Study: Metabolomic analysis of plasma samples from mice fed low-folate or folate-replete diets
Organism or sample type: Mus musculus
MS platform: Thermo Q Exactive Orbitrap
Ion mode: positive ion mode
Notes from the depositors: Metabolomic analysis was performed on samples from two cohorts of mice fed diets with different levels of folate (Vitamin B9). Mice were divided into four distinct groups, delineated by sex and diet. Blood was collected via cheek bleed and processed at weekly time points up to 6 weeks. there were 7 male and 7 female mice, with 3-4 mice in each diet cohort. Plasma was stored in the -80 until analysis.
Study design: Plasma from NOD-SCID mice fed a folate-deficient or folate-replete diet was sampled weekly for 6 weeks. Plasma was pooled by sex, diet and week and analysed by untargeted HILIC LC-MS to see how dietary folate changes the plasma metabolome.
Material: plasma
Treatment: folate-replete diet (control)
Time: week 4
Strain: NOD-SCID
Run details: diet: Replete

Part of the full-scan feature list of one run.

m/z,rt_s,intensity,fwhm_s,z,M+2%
776.511,683,4.3e5,12,-,-
405.161,683,3.8e5,9,-,-
291.118,685,4.7e5,8,-,-
755.634,685,2.9e5,17,-,-
279.159,685,1.8e5,11,-,-
776.624,686,5.9e5,13,-,-
821.780,686,2.2e5,6,-,-
147.076,687,1.8e5,8,-,-
735.774,688,2.3e5,8,-,-
798.523,689,2.2e5,5,-,-
212.105,690,2.1e5,8,-,-
449.077,692,8.6e5,12,-,-
452.080,692,2.5e5,7,-,-
814.687,692,1.7e5,12,-,-
847.132,693,4.3e5,29,-,-
873.478,693,2.8e5,19,-,-
298.052,693,2.3e5,5,-,-
191.139,693,1.9e5,14,-,-
798.784,694,3.5e5,19,-,-
434.105,694,2.4e5,7,-,-
780.549,695,2.6e5,46,-,-
277.103,698,6.1e5,11,-,-
798.187,698,3.7e5,9,-,-
392.055,698,2.7e5,8,-,-
772.582,698,2.4e5,29,-,-
290.145,699,1.5e5,5,-,-
290.087,700,2.5e5,79,-,-
931.848,701,2.2e5,8,-,-
298.137,702,3.1e5,8,-,-
155.107,702,1.6e5,49,-,-
627.533,702,1.4e5,10,-,-
798.754,704,3.3e5,12,-,-
776.596,704,2.9e5,10,-,-
811.666,704,1.7e5,11,-,-
755.549,705,1.8e5,11,-,-
755.580,706,1.8e5,10,-,-
262.139,708,5.0e5,14,-,-
405.198,708,1.8e5,10,-,-
369.351,708,1.6e5,26,-,-
110.071,708,1.5e5,11,-,-
674.230,708,1.4e5,15,-,-
753.662,712,2.1e5,7,-,-
164.930,712,1.4e5,12,-,-
798.642,713,2.7e5,11,-,-
627.533,714,1.6e5,11,-,-
138.055,715,3.4e5,88,-,-
218.150,717,4.4e5,14,-,-
822.307,717,3.0e5,11,-,-
735.697,717,2.9e5,15,-,-
814.623,717,1.8e5,14,-,-
145.985,717,1.4e5,11,-,-
775.627,718,3.1e5,12,-,-
755.740,719,3.2e5,19,-,-
776.593,719,2.9e5,7,-,-
329.005,719,1.6e5,17,-,-
776.564,720,3.6e5,7,-,-
899.850,720,2.0e5,6,-,-
147.113,721,9.9e5,17,-,-
250.051,721,4.8e5,50,-,-
129.102,721,3.6e5,17,-,-
157.170,721,2.6e5,70,-,-
235.080,721,1.8e5,23,-,-
205.155,721,1.5e5,20,-,-
619.165,723,9.8e5,12,1,-
130.086,723,9.4e5,20,-,-
201.984,723,5.4e5,13,-,-
798.698,723,2.9e5,13,-,-
307.083,723,2.2e5,8,-,-
641.149,723,2.1e5,6,-,-
194.118,723,1.8e5,39,-,-
613.157,724,5.2e5,12,-,-
310.087,724,4.3e5,10,-,-
798.730,724,4.0e5,10,-,-
131.107,724,2.0e5,25,-,-
716.985,725,7.0e5,10,-,-
776.651,725,4.2e5,34,-,-
128.953,725,2.4e5,31,-,-
755.580,726,4.7e5,17,-,-
797.268,726,2.8e5,8,-,-
832.583,726,2.4e5,45,-,-
152.047,726,1.7e5,29,-,-
735.749,727,5.3e5,7,-,-
776.539,727,2.8e5,5,-,-
798.869,728,4.3e5,12,-,-
873.638,730,2.6e5,15,-,-
175.144,732,5.6e5,10,-,-
755.658,732,5.2e5,14,-,-
776.596,732,2.9e5,15,-,-
735.882,732,2.5e5,11,-,-
369.351,733,2.1e5,76,-,-
164.920,734,2.2e5,11,-,-
821.015,734,1.7e5,8,-,-
822.133,736,3.7e5,6,-,-
776.511,736,2.8e5,12,-,-
142.939,737,4.8e5,16,-,-
822.247,737,3.8e5,14,-,-
262.888,737,3.4e5,13,-,-
755.161,737,2.1e5,9,-,-
87.511,738,1.4e5,13,-,-
704.577,739,4.8e5,23,-,-
212.105,740,2.8e5,58,-,-
814.629,740,2.0e5,13,-,-
627.533,740,1.8e5,17,-,-
215.094,740,1.6e5,10,-,-
813.682,742,6.0e5,50,-,-
176.961,742,3.3e5,12,-,-
133.028,742,3.0e5,7,-,-
137.983,742,2.8e5,8,-,-
220.916,742,2.2e5,6,-,-
212.176,742,1.4e5,7,-,-
803.410,743,3.2e5,12,-,-
864.573,743,2.8e5,12,-,-
756.554,743,1.6e5,9,-,-
731.605,744,3.3e5,41,-,-
811.663,744,3.1e5,44,-,-
212.103,744,2.8e5,42,-,-
836.543,744,1.9e5,11,-,-
210.061,745,5.8e5,10,-,-
789.615,745,4.6e5,77,-,-
194.085,745,2.1e5,90,-,-
84.508,745,1.3e5,13,-,-
798.695,746,3.9e5,6,-,-
279.159,746,2.4e5,125,-,-
83.060,746,2.4e5,124,-,-
329.005,746,1.6e5,15,-,-
734.567,747,5.8e5,21,-,-
814.685,747,3.3e5,33,-,-
312.971,747,2.8e5,6,-,-
256.030,749,7.9e5,13,-,-
822.137,749,2.3e5,9,-,-
274.040,750,2.8e5,14,-,-
365.207,750,2.1e5,111,-,-
297.056,751,6.1e5,12,-,-
407.030,751,2.3e5,6,-,-
755.552,752,3.9e5,16,-,-
715.811,752,2.9e5,9,-,-
270.156,752,2.1e5,21,-,-
853.622,752,1.9e5,9,-,-
145.985,752,1.6e5,45,-,-
236.998,753,4.4e5,13,-,-
278.012,753,1.9e5,9,-,-
402.226,754,2.7e5,9,-,-
70.065,755,3.7e5,16,-,-
344.184,757,4.1e5,13,-,-
798.812,757,4.1e5,20,-,-
155.079,757,2.8e5,15,-,-
735.802,757,2.4e5,9,-,-
780.550,757,2.2e5,38,-,-
735.854,758,5.3e5,12,-,-
910.262,758,2.2e5,12,-,-
152.047,758,2.1e5,52,-,-
735.880,760,2.7e5,15,-,-
853.495,760,1.7e5,9,-,-
673.229,761,5.2e5,90,1,-
775.014,761,1.9e5,11,-,-
177.061,761,1.7e5,8,-,-
776.706,763,6.0e5,5,-,-
832.583,763,2.7e5,37,-,-
756.257,763,1.5e5,9,-,-
218.150,763,1.3e5,8,-,-
847.011,764,2.0e5,8,-,-
212.106,765,2.4e5,35,-,-
773.402,765,2.2e5,8,-,-
731.605,765,2.0e5,11,-,-
798.697,766,2.2e5,8,-,-
853.369,766,1.3e5,6,-,-
755.553,769,2.7e5,8,-,-
126.103,769,2.3e5,43,-,-
168.138,769,1.4e5,29,-,-
155.107,770,1.9e5,46,-,-
156.077,771,8.5e5,44,-,-
194.118,771,2.0e5,53,-,-
372.216,772,3.7e5,13,-,-
188.139,772,2.1e5,18,-,-
144.102,772,1.8e5,13,-,-
237.911,772,1.2e5,24,-,-
814.628,773,1.8e5,8,-,-
123.964,773,1.4e5,37,-,-
302.182,773,1.4e5,11,-,-
405.199,773,1.3e5,24,-,-
212.014,773,1.2e5,24,-,-
732.552,774,1.5e5,12,-,-
189.113,774,1.3e5,25,-,-
191.128,776,6.8e5,481,-,-
150.027,776,1.2e5,10,-,-
734.568,777,2.6e5,14,-,-
755.740,777,1.8e5,11,-,-
142.948,777,1.5e5,35,-,-
109.101,777,1.2e5,25,-,-
236.073,778,1.3e5,18,-,-
797.289,779,1.4e5,8,-,-
963.707,780,1.5e5,11,-,-
164.930,780,1.2e5,27,-,-
811.663,780,1.2e5,22,-,-
172.116,780,9.8e4,38,-,-
250.051,782,4.8e5,41,-,-
798.782,782,2.5e5,20,-,-
248.170,782,2.4e5,112,-,-
853.494,782,1.3e5,15,-,-
931.852,782,1.2e5,11,-,-
396.915,782,1.0e5,21,-,-
175.119,782,9.3e4,21,-,-
241.154,782,8.5e4,16,-,-
735.801,783,2.6e5,12,-,-
128.953,784,4.2e5,41,-,-
781.552,784,9.9e4,15,-,-
391.960,784,9.1e4,16,-,-
163.133,784,8.3e4,34,-,-
735.690,785,1.3e5,8,-,-
313.175,785,1.2e5,45,-,-
235.080,786,1.9e5,41,-,-
105.954,786,8.0e4,11,-,-
524.371,786,7.5e4,15,-,-
616.175,788,7.4e4,26,-,-
212.087,789,1.5e5,9,-,-
910.324,789,8.8e4,7,-,-
144.927,790,1.1e5,19,-,-
164.067,802,1.8e5,47,-,-
308.091,805,1.8e5,17,-,-
975.424,805,9.0e4,15,-,-
311.095,805,8.3e4,13,-,-
231.069,805,7.9e4,11,-,-
931.746,805,7.8e4,10,-,-
130.080,806,1.2e5,15,-,-
251.135,807,1.2e5,34,-,-
226.086,808,9.9e4,33,-,-
402.164,808,8.5e4,31,-,-
358.200,810,3.0e5,27,-,-
359.164,810,2.7e5,24,-,-
207.051,810,1.5e5,27,-,-
293.218,810,1.2e5,10,-,-
185.069,810,9.5e4,23,-,-
968.466,810,9.1e4,7,-,-
483.275,810,8.1e4,19,-,-
315.187,811,4.4e5,23,1,13
210.109,811,2.1e5,38,-,-
131.083,811,1.2e5,21,-,-
413.164,811,1.1e5,18,-,-
337.169,812,2.1e5,25,-,-
191.103,812,1.8e5,18,-,-
331.165,812,1.4e5,23,-,-
137.116,812,9.5e4,22,-,-
461.293,812,7.6e4,10,-,-
101.107,813,1.5e5,22,-,-
147.107,814,3.6e5,14,-,-
130.081,814,2.9e5,17,-,-
147.118,814,2.8e5,18,-,-
112.076,814,1.0e5,25,-,-
130.090,816,2.2e5,21,-,-
147.121,816,1.5e5,18,-,-
130.093,816,1.2e5,19,-,-
90.094,817,1.8e5,21,-,-
147.160,817,1.7e5,24,-,-
130.125,817,1.5e5,15,-,-
136.100,817,1.4e5,19,-,-
154.124,818,1.5e5,23,-,-
132.093,818,7.6e4,19,-,-
931.876,820,1.6e5,12,-,-
147.067,822,1.1e5,10,-,-
130.048,822,9.4e4,13,-,-
363.046,824,7.3e4,18,-,-
199.091,825,7.7e4,22,-,-
209.075,826,1.6e5,22,-,-
177.109,826,1.3e5,29,-,-
969.488,829,7.9e4,11,-,-
231.069,831,1.1e5,23,-,-
915.659,834,1.6e5,10,-,-
249.067,834,7.3e4,16,-,-
910.328,835,4.8e5,18,-,-
975.065,835,3.5e5,11,-,-
803.525,835,2.4e5,12,-,-
974.992,835,2.1e5,27,-,-
983.851,835,1.0e5,10,-,-
910.395,836,4.9e5,8,-,-
975.279,836,4.3e5,12,-,-
975.209,836,3.9e5,7,-,-
803.407,836,3.4e5,13,-,-
918.394,836,1.5e5,22,-,-
803.642,836,1.3e5,12,-,-
910.261,837,4.3e5,18,-,-
803.289,837,3.9e5,6,-,-
853.368,837,3.6e5,14,-,-
803.348,837,3.2e5,18,-,-
975.422,837,3.1e5,16,-,-
853.243,837,2.0e5,10,-,-
803.584,837,1.7e5,5,-,-
918.463,837,1.3e5,17,-,-
981.136,837,1.2e5,19,-,-
853.494,839,4.2e5,18,-,-
803.466,839,4.2e5,7,-,-
853.307,839,3.5e5,21,-,-
910.128,839,2.8e5,24,3,-
910.593,839,2.4e5,8,-,-
980.993,839,1.7e5,8,-,-
758.828,839,1.7e5,11,-,-
860.805,839,1.7e5,10,-,-
973.282,839,8.8e4,11,-,-
853.557,840,4.4e5,11,-,-
910.193,840,3.7e5,15,3,-
803.231,840,2.7e5,12,-,-
981.063,840,2.6e5,17,-,-
175.108,840,1.8e5,22,-,-
861.057,840,1.3e5,16,-,-
758.661,840,1.3e5,14,-,-
803.171,841,4.0e5,11,-,-
853.431,841,3.2e5,24,-,-
853.619,841,2.8e5,19,-,-
975.136,841,2.6e5,22,-,-
915.458,841,1.5e5,13,-,-
810.350,841,1.1e5,11,-,-
974.280,841,9.6e4,6,-,-
809.585,841,9.6e4,27,-,-
166.098,841,8.3e4,22,-,-
175.110,842,5.0e5,17,-,-
853.745,842,2.9e5,7,-,-
909.994,842,2.3e5,11,-,-
918.262,842,1.7e5,29,-,-
758.719,842,1.7e5,12,-,-
909.394,842,1.1e5,8,-,-
163.133,842,7.8e4,29,-,-
975.350,843,3.7e5,18,-,-
853.681,843,3.2e5,14,-,-
175.180,843,3.0e5,8,-,-
433.331,843,2.5e5,525,-,-
184.130,843,2.3e5,19,-,-
918.328,843,1.9e5,25,-,-
175.125,845,5.6e5,16,-,-
910.060,845,2.9e5,16,-,-
975.495,845,2.6e5,14,-,-
175.129,845,2.3e5,17,-,-
157.108,845,1.9e5,21,-,-
915.725,845,1.6e5,16,-,-
931.093,845,1.1e5,12,-,-
384.221,845,1.0e5,106,-,-
976.708,845,9.6e4,14,-,-
179.090,846,2.9e5,19,-,-
349.230,846,2.1e5,12,-,-
213.075,846,1.9e5,18,-,-
393.194,846,1.9e5,13,-,-
180.074,846,1.3e5,16,-,-
131.129,846,1.0e5,14,-,-
765.440,846,9.8e4,18,-,-
758.940,846,8.1e4,12,-,-
219.083,847,7.6e5,21,-,-
184.124,847,6.5e5,21,-,-
371.212,847,5.9e5,12,1,-
386.206,847,5.2e5,19,-,-
116.071,847,5.0e5,22,-,-
975.206,847,4.9e5,7,-,-
70.065,847,3.5e5,21,-,-
219.109,847,1.4e5,17,-,-
237.081,847,1.2e5,21,-,-
396.214,847,9.6e4,14,-,-
910.462,848,3.3e5,5,-,-
975.637,848,1.9e5,8,-,-
167.104,848,1.9e5,18,-,-
381.220,848,1.8e5,12,-,-
918.193,848,1.3e5,14,-,-
860.995,848,1.2e5,17,-,-
371.200,848,8.8e4,11,-,-
359.238,848,8.8e4,12,-,-
207.109,849,2.8e5,22,-,-
238.115,849,2.7e5,23,-,-
860.870,849,1.9e5,11,-,-
983.849,849,1.5e5,8,-,-
910.796,849,9.3e4,8,-,-
860.931,849,9.1e4,22,-,-
975.564,851,2.0e5,7,-,-
138.105,851,1.4e5,18,-,-
177.119,851,8.1e4,13,-,-
259.075,851,7.7e4,21,-,-
434.334,851,7.6e4,128,-,-
235.057,852,1.6e5,18,-,-
229.091,852,1.3e5,21,-,-
918.125,854,9.1e4,10,-,-
758.774,856,1.8e5,7,-,-
983.782,859,1.0e5,7,-,-
845.047,862,8.9e4,20,-,-
975.491,864,8.7e4,13,-,-
918.328,869,7.8e4,9,-,-
189.135,874,6.0e5,20,1,-
853.369,877,1.1e5,12,-,-
974.994,877,9.0e4,6,-,-
212.084,879,7.9e4,57,-,-
803.289,880,9.6e4,27,-,-
975.421,880,8.9e4,12,-,-
617.178,882,9.0e4,39,-,-
212.085,886,9.3e4,23,-,-
616.175,887,2.0e5,62,-,-
803.469,887,8.0e4,9,-,-
141.051,895,1.2e5,201,-,-
164.067,896,1.7e5,163,-,-
673.229,900,3.8e5,135,1,-
220.925,900,8.0e4,194,-,-
839.443,902,7.3e4,22,-,-
138.055,918,2.1e5,120,-,-
290.087,922,1.3e5,92,-,-
776.621,923,1.3e5,9,-,-
139.018,935,9.0e4,207,-,-
257.933,946,6.9e5,17,-,-
